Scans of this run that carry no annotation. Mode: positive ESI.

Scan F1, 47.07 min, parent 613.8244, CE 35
peak_mz <- c(595.2732, 577.0280, 607.8513, 355.1035, 566.7354)
relInt <- c(100, 74, 66, 36, 30)

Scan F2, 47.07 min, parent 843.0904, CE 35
peak_mz <- c(779.3500, 355.8387, 824.8150)
relInt <- c(100, 96, 75)

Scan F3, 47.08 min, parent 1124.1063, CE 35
peak_mz <- c(1082.4474, 879.6362)
relInt <- c(100, 26)

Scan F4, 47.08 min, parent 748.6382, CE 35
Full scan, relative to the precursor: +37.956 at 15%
peak_mz <- c(498.2924, 713.1596, 676.2689, 653.4171)
relInt <- c(100, 98, 74, 30)

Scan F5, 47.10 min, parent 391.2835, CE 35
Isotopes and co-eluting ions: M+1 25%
peak_mz <- c(149.0253, 215.1975, 278.9158, 374.6905, 280.1312, 332.0923, 167.1864, 357.0164, 347.1173, 325.2919)
relInt <- c(100, 66, 66, 48, 47, 41, 40, 40, 24, 19)

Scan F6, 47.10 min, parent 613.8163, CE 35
peak_mz <- c(473.2835, 455.0638, 433.1544, 558.2839, 516.7307, 595.1799, 567.6891, 268.9485, 177.0902, 519.7075)
relInt <- c(100, 85, 71, 55, 48, 46, 45, 38, 36, 29)

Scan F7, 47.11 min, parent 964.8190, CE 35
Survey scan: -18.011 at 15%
peak_mz <- c(919.8244, 912.9157, 946.7724)
relInt <- c(100, 76, 48)

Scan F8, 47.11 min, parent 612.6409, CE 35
peak_mz <- c(490.8788, 594.1060, 566.4592, 453.2066, 421.1181, 256.8730, 576.6972, 540.4400, 270.8963)
relInt <- c(100, 44, 41, 37, 24, 21, 15, 15, 14)

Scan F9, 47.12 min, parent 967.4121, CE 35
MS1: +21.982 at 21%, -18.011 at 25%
peak_mz <- c(905.9566, 924.7869, 946.0703, 625.8655, 764.7073)
relInt <- c(100, 36, 31, 21, 6)

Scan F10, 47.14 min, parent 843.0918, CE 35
peak_mz <- c(807.1226, 797.0491, 490.1063)
relInt <- c(100, 71, 32)

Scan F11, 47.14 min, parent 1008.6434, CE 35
peak_mz <- c(964.8589, 991.0050, 972.4192, 502.7245, 877.5702)
relInt <- c(100, 60, 28, 27, 21)

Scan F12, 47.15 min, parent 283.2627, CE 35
peak_mz <- c(265.2247, 177.0431, 247.3032, 133.0113, 241.1859, 218.9007, 251.0765, 241.8815, 163.1790, 188.8336)
relInt <- c(100, 26, 21, 10, 10, 9, 9, 8, 7, 6)

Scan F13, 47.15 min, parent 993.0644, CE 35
peak_mz <- c(316.1818, 793.0728, 946.3945, 919.2064, 957.1963)
relInt <- c(100, 82, 56, 50, 25)

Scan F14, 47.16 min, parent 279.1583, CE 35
peak_mz <- c(204.8812, 167.0156, 261.1013, 149.0084, 232.9588, 243.2446, 251.0896, 175.2208, 238.1091, 197.0442)
relInt <- c(100, 24, 20, 11, 7, 6, 5, 5, 4, 4)

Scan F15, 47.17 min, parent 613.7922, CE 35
peak_mz <- c(596.2945, 516.8976, 592.5682, 369.2881, 550.4234, 567.7746, 219.2737, 325.2650, 396.9156, 593.9369)
relInt <- c(100, 83, 73, 70, 56, 46, 44, 42, 33, 33)

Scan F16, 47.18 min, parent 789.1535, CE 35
peak_mz <- c(679.3959)
relInt <- c(100)

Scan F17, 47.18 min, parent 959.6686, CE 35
peak_mz <- c(953.7054, 793.2461, 956.0098, 896.0345, 931.6548, 941.3819)
relInt <- c(100, 63, 11, 11, 7, 7)

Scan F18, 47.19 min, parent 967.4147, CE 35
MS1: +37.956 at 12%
peak_mz <- c(790.8859, 815.0734, 935.4039, 900.8630, 924.8037)
relInt <- c(100, 88, 48, 46, 23)

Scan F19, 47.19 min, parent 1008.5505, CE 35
peak_mz <- c(938.6176, 980.7214, 990.6522, 971.3398, 872.7793, 881.8667)
relInt <- c(100, 91, 87, 36, 34, 25)

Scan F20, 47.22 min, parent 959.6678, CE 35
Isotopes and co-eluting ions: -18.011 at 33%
peak_mz <- c(938.9902, 935.0454, 810.8464, 693.6719, 697.7724, 464.4128, 462.4260, 290.3536, 789.8354)
relInt <- c(100, 51, 45, 43, 27, 24, 20, 18, 14)

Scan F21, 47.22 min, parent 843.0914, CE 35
peak_mz <- c(796.7121, 395.2274, 824.7604, 749.7874)
relInt <- c(100, 98, 63, 58)

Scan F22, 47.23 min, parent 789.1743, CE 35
peak_mz <- c(743.9383)
relInt <- c(100)

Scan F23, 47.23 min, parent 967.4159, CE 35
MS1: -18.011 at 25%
peak_mz <- c(942.1066, 951.1829, 940.8163, 949.7264, 937.7568, 887.3661, 923.7314, 924.8148, 737.5353, 862.9099)
relInt <- c(100, 18, 17, 17, 15, 13, 11, 10, 8, 6)

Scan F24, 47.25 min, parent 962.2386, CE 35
peak_mz <- c(827.7221, 944.8176, 833.3483, 684.8383, 762.7090)
relInt <- c(100, 80, 66, 39, 23)

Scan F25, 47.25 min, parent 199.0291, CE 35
peak_mz <- c(157.9448, 181.1920, 96.9086, 82.9367, 107.0729, 163.0786, 94.9998, 120.9882, 85.9546, 81.0898)
relInt <- c(100, 30, 16, 14, 13, 11, 10, 8, 8, 7)

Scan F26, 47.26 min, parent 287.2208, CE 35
peak_mz <- c(269.1948, 246.0524, 199.1956, 191.2199, 251.3174, 223.2014, 224.8405, 186.8063, 149.0066, 154.8722)
relInt <- c(100, 29, 24, 13, 10, 10, 8, 8, 7, 6)

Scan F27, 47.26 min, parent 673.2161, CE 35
peak_mz <- c(655.3601, 422.3398, 636.8271, 567.4354, 591.2072)
relInt <- c(100, 32, 30, 12, 11)

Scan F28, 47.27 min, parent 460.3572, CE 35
peak_mz <- c(424.4240, 442.1031, 406.8390, 193.1131, 418.9757, 380.8232, 429.2524, 443.1284, 451.2604, 432.5030)
relInt <- c(100, 89, 73, 62, 57, 51, 46, 45, 41, 21)

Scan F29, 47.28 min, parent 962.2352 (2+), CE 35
peak_mz <- c(1901.7239, 1924.5299, 1922.4991, 1910.6796, 1033.3303, 1902.8744, 1874.9921, 1762.8026, 1850.8533, 1796.2802)
relInt <- c(100, 89, 37, 27, 27, 26, 19, 17, 12, 12)

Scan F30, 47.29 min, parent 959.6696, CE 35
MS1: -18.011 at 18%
peak_mz <- c(938.0198, 888.8937)
relInt <- c(100, 35)

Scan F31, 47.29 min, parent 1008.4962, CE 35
peak_mz <- c(963.9883, 492.2015, 962.9329)
relInt <- c(100, 10, 8)

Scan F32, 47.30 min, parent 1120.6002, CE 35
peak_mz <- c(878.0908, 990.3933)
relInt <- c(100, 40)

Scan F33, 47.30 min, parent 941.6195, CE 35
peak_mz <- c(897.5618, 910.3738)
relInt <- c(100, 50)

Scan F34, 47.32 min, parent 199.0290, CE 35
peak_mz <- c(157.9033, 181.1015, 96.9825, 138.9490, 110.9993, 114.1071, 122.9012, 107.1131, 120.9864, 156.1587)
relInt <- c(100, 35, 16, 13, 9, 7, 6, 5, 5, 5)

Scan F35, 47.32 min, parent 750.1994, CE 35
peak_mz <- c(703.4686, 708.8124)
relInt <- c(100, 40)

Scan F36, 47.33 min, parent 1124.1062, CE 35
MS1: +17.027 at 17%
peak_mz <- c(971.0901, 992.2185)
relInt <- c(100, 53)

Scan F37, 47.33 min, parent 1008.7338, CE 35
peak_mz <- c(354.1652, 971.2661)
relInt <- c(100, 89)

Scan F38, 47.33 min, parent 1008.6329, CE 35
peak_mz <- c(783.7675)
relInt <- c(100)

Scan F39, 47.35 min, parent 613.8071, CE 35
peak_mz <- c(540.9066, 578.4062, 596.6774, 570.1841, 604.5734, 509.3008, 598.1475, 595.4323, 265.1407, 521.4022)
relInt <- c(100, 81, 73, 65, 62, 60, 34, 23, 18, 15)

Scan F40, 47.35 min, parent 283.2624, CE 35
peak_mz <- c(265.1619, 247.0937, 133.0663, 176.9497, 241.2357, 88.9229, 151.0576, 149.1400, 239.0251, 207.0958)
relInt <- c(100, 24, 14, 8, 7, 7, 7, 6, 5, 4)

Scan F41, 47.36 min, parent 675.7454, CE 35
peak_mz <- c(643.7456, 617.8745, 537.1800, 657.6185, 286.7032, 618.6663, 478.3693, 656.5664, 455.1477, 630.1313)
relInt <- c(100, 72, 71, 32, 30, 28, 23, 23, 22, 11)

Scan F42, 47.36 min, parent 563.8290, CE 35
peak_mz <- c(521.3915, 234.9411, 549.2238, 371.3650, 544.8736, 546.2997, 325.7169, 528.8685, 485.1586)
relInt <- c(100, 74, 42, 39, 29, 27, 26, 25, 19)

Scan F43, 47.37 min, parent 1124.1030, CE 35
peak_mz <- c(992.3903, 676.9532, 776.3661, 372.1216, 415.4577)
relInt <- c(100, 54, 49, 40, 27)

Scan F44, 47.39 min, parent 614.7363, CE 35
peak_mz <- c(590.1472, 597.1823, 361.1499, 411.0049, 569.3760, 606.2505, 596.1047, 553.1376, 579.2494, 601.9020)
relInt <- c(100, 78, 61, 48, 41, 36, 35, 30, 26, 23)

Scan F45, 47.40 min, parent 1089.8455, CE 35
peak_mz <- c(742.7675, 410.3903, 1024.7908)
relInt <- c(100, 73, 63)

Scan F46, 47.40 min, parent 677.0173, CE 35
peak_mz <- c(561.4433, 589.4340, 641.2157)
relInt <- c(100, 75, 27)

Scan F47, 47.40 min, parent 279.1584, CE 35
peak_mz <- c(204.8277, 261.3170, 148.8222, 237.1832, 222.8025, 112.9467, 133.1295)
relInt <- c(100, 47, 36, 16, 12, 6, 6)

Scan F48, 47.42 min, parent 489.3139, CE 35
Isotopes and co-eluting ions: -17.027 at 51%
peak_mz <- c(472.3628, 480.7793, 273.7144, 317.7141, 460.2482, 458.8642, 443.1370, 393.0612, 482.3616, 291.2808)
relInt <- c(100, 45, 22, 14, 10, 8, 7, 7, 6, 4)

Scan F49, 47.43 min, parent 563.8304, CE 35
peak_mz <- c(545.4041, 536.8560, 515.0408, 519.4232, 313.2049, 507.4560, 350.0534, 526.9634, 468.8861, 546.8415)
relInt <- c(100, 73, 51, 36, 33, 22, 22, 21, 20, 20)

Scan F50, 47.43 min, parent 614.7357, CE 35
peak_mz <- c(595.8843, 578.4333, 597.0237, 551.0112, 381.3799, 464.5323, 585.0532, 572.0833, 279.8216, 568.8809)
relInt <- c(100, 54, 36, 33, 32, 24, 17, 17, 15, 14)

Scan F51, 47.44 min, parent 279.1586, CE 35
peak_mz <- c(204.8688, 261.1796, 166.8942, 204.2452, 149.0434, 221.2221, 203.2169)
relInt <- c(100, 29, 16, 13, 10, 7, 4)

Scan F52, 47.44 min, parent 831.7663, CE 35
peak_mz <- c(795.2729, 674.3173, 792.9497, 752.2889, 666.8563)
relInt <- c(100, 71, 48, 20, 11)

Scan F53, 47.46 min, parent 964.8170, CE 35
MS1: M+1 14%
peak_mz <- c(814.8347, 946.9419, 534.9857)
relInt <- c(100, 37, 22)

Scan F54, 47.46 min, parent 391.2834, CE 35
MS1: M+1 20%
peak_mz <- c(148.9477, 166.9250, 280.0620, 150.0982, 261.7667, 168.0015, 259.9071, 261.1444, 120.8999, 171.0596)
relInt <- c(100, 67, 66, 65, 48, 32, 25, 19, 11, 11)

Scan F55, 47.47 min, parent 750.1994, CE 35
peak_mz <- c(731.9633, 579.7629)
relInt <- c(100, 39)

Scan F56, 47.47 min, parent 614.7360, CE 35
peak_mz <- c(597.5475, 596.4686, 575.0241, 549.0632, 555.1422, 571.0007)
relInt <- c(100, 69, 43, 38, 35, 26)

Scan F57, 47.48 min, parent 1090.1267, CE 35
peak_mz <- c(1035.1658, 1044.6659)
relInt <- c(100, 14)

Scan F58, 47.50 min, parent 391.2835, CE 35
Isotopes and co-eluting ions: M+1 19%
peak_mz <- c(149.0063, 279.8983, 374.6546, 260.8551, 150.0156, 342.9026, 375.2624, 278.8995, 166.8558, 167.9593)
relInt <- c(100, 63, 34, 30, 22, 20, 19, 19, 16, 16)

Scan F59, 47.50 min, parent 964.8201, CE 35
peak_mz <- c(374.7150, 946.9763)
relInt <- c(100, 81)

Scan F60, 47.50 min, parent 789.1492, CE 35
peak_mz <- c(770.7519, 500.3224, 682.2133, 433.9626, 649.0301, 393.7239, 761.0106, 745.3763, 531.1968)
relInt <- c(100, 82, 32, 30, 27, 27, 13, 12, 10)

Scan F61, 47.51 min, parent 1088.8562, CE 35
peak_mz <- c(1052.2805, 543.5461, 1044.6133, 1028.2268, 663.5338, 1051.5492, 578.9900, 997.8798)
relInt <- c(100, 76, 41, 35, 27, 26, 18, 18)

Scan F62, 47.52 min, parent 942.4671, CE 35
peak_mz <- c(403.4644, 924.8581)
relInt <- c(100, 79)

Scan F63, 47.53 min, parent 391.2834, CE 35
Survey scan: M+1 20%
peak_mz <- c(279.7880, 148.9706, 149.9758, 357.1408, 374.3409, 260.9333, 166.8606, 343.4067, 349.8522, 167.9646)
relInt <- c(100, 96, 55, 48, 44, 40, 39, 25, 16, 15)

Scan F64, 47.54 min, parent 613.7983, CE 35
peak_mz <- c(605.3481, 595.2540, 567.7685, 578.2380, 577.2993, 506.8657, 560.2708, 258.1044, 518.2508, 473.0144)
relInt <- c(100, 70, 48, 48, 47, 41, 33, 24, 21, 20)

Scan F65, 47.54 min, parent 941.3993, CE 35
peak_mz <- c(338.8238, 920.7259, 924.6886, 891.6468, 917.0571, 606.0828, 911.5798)
relInt <- c(100, 93, 68, 59, 54, 39, 20)

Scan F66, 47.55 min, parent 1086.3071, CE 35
peak_mz <- c(1067.5422, 1052.5497, 1045.2415, 1043.5449, 770.6630)
relInt <- c(100, 56, 36, 27, 8)

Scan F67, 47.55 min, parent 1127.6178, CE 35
peak_mz <- c(310.1464, 1070.4485, 1026.4144)
relInt <- c(100, 95, 63)

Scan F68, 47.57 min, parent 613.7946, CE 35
peak_mz <- c(455.2863, 595.4432, 357.3871, 309.2315, 594.7473, 551.2834, 265.2145, 596.5207, 197.7783)
relInt <- c(100, 74, 68, 62, 38, 36, 27, 22, 17)

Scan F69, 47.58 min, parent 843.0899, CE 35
peak_mz <- c(827.8023, 491.8037, 442.6713, 676.6295, 628.6880, 600.8840, 385.8156, 620.7003, 712.5181, 511.8196)
relInt <- c(100, 23, 13, 8, 8, 7, 5, 5, 5, 4)

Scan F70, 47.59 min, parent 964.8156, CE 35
peak_mz <- c(935.2493, 579.3376, 771.6141, 792.4611)
relInt <- c(100, 53, 16, 15)

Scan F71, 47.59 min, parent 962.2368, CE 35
peak_mz <- c(943.8035, 787.5001, 394.4641, 911.3859, 945.1750, 589.5917, 918.1332)
relInt <- c(100, 24, 24, 17, 12, 11, 6)

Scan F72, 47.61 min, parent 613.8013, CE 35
peak_mz <- c(254.0565, 415.4514, 550.1348, 594.8247)
relInt <- c(100, 76, 47, 44)

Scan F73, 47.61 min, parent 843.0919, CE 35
peak_mz <- c(445.7614, 743.0988, 625.2576, 719.3725, 645.1995, 475.9788)
relInt <- c(100, 65, 52, 52, 47, 34)

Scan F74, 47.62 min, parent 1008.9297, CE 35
peak_mz <- c(908.7201, 881.6134, 996.6436)
relInt <- c(100, 39, 22)

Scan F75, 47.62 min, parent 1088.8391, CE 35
peak_mz <- c(956.3550, 669.6219, 651.2562)
relInt <- c(100, 51, 20)

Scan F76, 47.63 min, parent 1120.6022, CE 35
peak_mz <- c(1111.7529, 399.0606)
relInt <- c(100, 27)

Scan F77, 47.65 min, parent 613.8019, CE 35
peak_mz <- c(309.1402, 578.8732, 569.4459, 473.2689, 585.3580, 418.2137, 590.4996, 355.0811, 201.0836, 461.3060)
relInt <- c(100, 98, 97, 88, 88, 82, 75, 71, 66, 61)

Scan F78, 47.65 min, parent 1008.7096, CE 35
peak_mz <- c(996.3560, 784.5275, 457.4055)
relInt <- c(100, 8, 8)

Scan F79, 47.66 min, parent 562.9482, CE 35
peak_mz <- c(553.3788, 545.0829, 516.2603, 487.1212, 517.3354, 527.2057, 464.8848)
relInt <- c(100, 85, 36, 30, 23, 20, 9)

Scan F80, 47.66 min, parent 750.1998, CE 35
peak_mz <- c(682.8585, 732.0509, 683.5222, 726.8112, 560.2933, 708.8609, 247.7769, 688.7744)
relInt <- c(100, 74, 56, 53, 26, 24, 18, 16)

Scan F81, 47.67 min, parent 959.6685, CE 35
peak_mz <- c(941.6658, 549.1180, 687.4689, 423.9193, 922.9529, 915.7122, 678.9812, 305.9081)
relInt <- c(100, 15, 13, 10, 10, 9, 6, 3)

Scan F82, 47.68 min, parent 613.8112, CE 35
peak_mz <- c(568.5160, 594.1844, 455.0907, 249.0005, 595.9870, 353.0850, 558.1704, 517.4139, 359.0816, 567.3738)
relInt <- c(100, 96, 83, 75, 61, 61, 43, 41, 38, 37)

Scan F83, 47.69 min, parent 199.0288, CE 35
peak_mz <- c(157.9787, 181.0951, 96.9316, 83.0040, 120.9734, 111.0926, 92.9343, 139.0506, 135.0208, 114.0533)
relInt <- c(100, 28, 21, 19, 16, 14, 13, 13, 11, 10)

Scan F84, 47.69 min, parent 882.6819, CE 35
peak_mz <- c(725.7380, 815.6566)
relInt <- c(100, 54)

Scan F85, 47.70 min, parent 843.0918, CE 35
peak_mz <- c(236.3856, 799.3854, 702.2585)
relInt <- c(100, 100, 20)

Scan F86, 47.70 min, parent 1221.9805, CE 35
peak_mz <- c(1090.1913, 978.1963, 990.0005, 879.8427, 878.0983, 890.1847, 778.1505, 1091.0299, 845.8730, 870.0186)
relInt <- c(100, 19, 18, 17, 15, 12, 8, 7, 6, 6)

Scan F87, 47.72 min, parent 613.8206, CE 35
peak_mz <- c(299.4940, 596.4641, 534.3529)
relInt <- c(100, 34, 32)

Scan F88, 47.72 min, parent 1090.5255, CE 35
peak_mz <- c(623.3721, 766.2766)
relInt <- c(100, 66)

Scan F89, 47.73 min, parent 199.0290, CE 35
peak_mz <- c(157.9288, 181.0222, 80.9237, 111.0036, 120.9295, 83.0258, 163.1911, 134.9570, 94.9300, 68.9384)
relInt <- c(100, 30, 16, 13, 11, 11, 9, 8, 8, 7)

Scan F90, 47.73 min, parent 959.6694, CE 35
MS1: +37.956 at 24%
peak_mz <- c(945.8816, 888.8223, 927.6368, 654.6321, 289.2298, 849.2630, 420.4680)
relInt <- c(100, 97, 48, 38, 34, 15, 9)

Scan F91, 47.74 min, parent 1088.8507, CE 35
peak_mz <- c(1044.5931, 1036.0485, 1000.7864, 1070.5559)
relInt <- c(100, 50, 14, 13)

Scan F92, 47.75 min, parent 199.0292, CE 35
peak_mz <- c(158.0096, 181.1104, 124.9934, 121.0683, 80.8911, 97.0333, 180.0604, 111.0146, 87.1236, 85.9870)
relInt <- c(100, 19, 11, 9, 8, 7, 6, 6, 5, 4)

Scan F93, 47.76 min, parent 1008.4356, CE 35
peak_mz <- c(908.4479)
relInt <- c(100)

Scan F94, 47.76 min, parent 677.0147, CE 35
peak_mz <- c(658.7715, 528.9039, 641.3304)
relInt <- c(100, 51, 12)

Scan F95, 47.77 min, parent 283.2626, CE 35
peak_mz <- c(265.1478, 247.2145, 133.0090, 177.0706, 213.2196, 241.1290, 241.9055, 95.0026, 122.9529, 237.2216)
relInt <- c(100, 31, 14, 7, 6, 6, 6, 5, 5, 4)

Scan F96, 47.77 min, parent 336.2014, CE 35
peak_mz <- c(318.1403, 300.8149, 318.8767, 169.0158, 233.1968, 155.1650, 304.9363, 209.2110, 223.7414, 201.7957)
relInt <- c(100, 75, 72, 19, 15, 14, 13, 11, 9, 9)

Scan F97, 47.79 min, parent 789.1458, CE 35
peak_mz <- c(770.7192, 771.5729, 656.2830, 729.2843, 644.2662, 232.1274, 742.9339)
relInt <- c(100, 71, 54, 41, 34, 23, 14)

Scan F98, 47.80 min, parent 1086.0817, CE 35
peak_mz <- c(339.4373, 435.5028, 499.9559)
relInt <- c(100, 48, 18)

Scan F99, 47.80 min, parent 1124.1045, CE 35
peak_mz <- c(1104.2300, 902.1030, 1124.1107)
relInt <- c(100, 87, 79)

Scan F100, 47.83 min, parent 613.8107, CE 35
peak_mz <- c(590.6269, 473.9921)
relInt <- c(100, 43)

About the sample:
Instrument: LTQ-FT (Thermo Fisher Scientific)
Sample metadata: blank or medium control
Data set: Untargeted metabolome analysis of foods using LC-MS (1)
